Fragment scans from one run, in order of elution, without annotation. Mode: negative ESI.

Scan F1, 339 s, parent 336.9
126.9 89
208.1 100

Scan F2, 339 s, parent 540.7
126.9 100
240.8 11
252.9 11
332.8 12
336.9 11
338.8 11

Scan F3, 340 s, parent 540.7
126.9 100
334.9 11
336.9 24

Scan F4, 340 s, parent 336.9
126.9 100

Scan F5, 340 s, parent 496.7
126.9 100
178.0 24

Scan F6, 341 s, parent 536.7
126.9 46
252.8 100
254.8 94

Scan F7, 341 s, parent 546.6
126.9 100
384.8 3

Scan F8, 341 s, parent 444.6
126.9 48
240.8 100
250.8 42
284.8 47
286.8 39

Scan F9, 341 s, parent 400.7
126.9 100

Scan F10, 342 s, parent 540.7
126.9 100
336.9 26
338.8 12

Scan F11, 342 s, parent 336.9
126.9 100

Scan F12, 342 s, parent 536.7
126.9 69
252.8 63
254.7 100
254.9 27
372.7 45
374.7 32

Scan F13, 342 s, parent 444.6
126.9 63
240.8 100
242.5 58
286.8 82

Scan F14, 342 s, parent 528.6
126.9 24
248.8 47
250.8 100
252.8 17
252.8 7
368.7 5
370.7 14

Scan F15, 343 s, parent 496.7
126.9 100
242.8 50

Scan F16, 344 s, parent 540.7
126.9 100
240.8 20
336.9 57

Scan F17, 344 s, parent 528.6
126.9 23
201.0 3
248.8 27
250.8 100
252.8 27
368.7 4
370.7 15

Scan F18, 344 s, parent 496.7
126.9 100
258.9 32

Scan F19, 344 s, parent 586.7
126.9 100
426.8 12

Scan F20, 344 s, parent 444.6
126.9 100
400.0 24

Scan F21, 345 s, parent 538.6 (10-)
126.9 28
252.8 8
254.7 6
284.7 6
334.9 34
336.9 40
337.9 9
338.9 15
376.7 7
378.8 12
380.7 16
382.7 5
443.3 5
458.7 36
460.7 11
536.6 11
536.6 16
538.6 49
540.6 100
541.6 9
542.6 5
1079.6 5
1214.8 5
1371.3 5
1408.1 5
1421.7 6
1437.0 5
1437.4 5

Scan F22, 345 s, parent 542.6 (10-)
126.9 80
286.7 5
288.7 4
298.8 5
322.8 4
334.9 6
336.9 51
337.9 4
338.8 5
338.9 20
378.7 5
379.8 4
380.7 9
380.7 16
382.7 7
458.6 9
458.7 9
460.7 19
462.6 6
462.7 5
539.6 4
540.6 100
542.6 50
544.6 7
544.6 10
626.0 4
1417.8 5
1492.3 5

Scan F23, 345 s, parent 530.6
126.9 18
210.9 3
248.8 29
250.8 100
251.8 3
252.8 84
254.8 4
370.7 12
372.7 6
530.6 5

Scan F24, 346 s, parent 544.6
126.9 100
179.0 6

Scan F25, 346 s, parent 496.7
126.9 100
334.8 25

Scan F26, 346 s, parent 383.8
383.8 100

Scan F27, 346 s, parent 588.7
126.9 100

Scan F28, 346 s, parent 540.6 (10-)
126.9 49
252.8 5
286.7 8
298.9 8
334.9 14
335.9 7
336.9 32
337.9 9
338.9 18
378.7 19
380.7 38
382.7 8
458.7 30
458.8 7
460.7 34
461.7 6
462.7 5
538.6 58
540.6 7
540.6 100
542.6 90
543.6 7
544.6 5
1305.1 6
1350.9 6
1421.7 7
1453.0 7
1498.7 6

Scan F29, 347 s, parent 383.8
383.8 100

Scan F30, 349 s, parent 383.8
126.9 100
280.9 51
383.8 52

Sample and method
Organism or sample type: Asparagopsis taxiformis
Mass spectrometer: Bruker timsTOF
Time: Winter
Material: gametophyte thalli
Sampling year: 2023
Sample: temp: 17; sample source: sample; fractiontype: D'
Title: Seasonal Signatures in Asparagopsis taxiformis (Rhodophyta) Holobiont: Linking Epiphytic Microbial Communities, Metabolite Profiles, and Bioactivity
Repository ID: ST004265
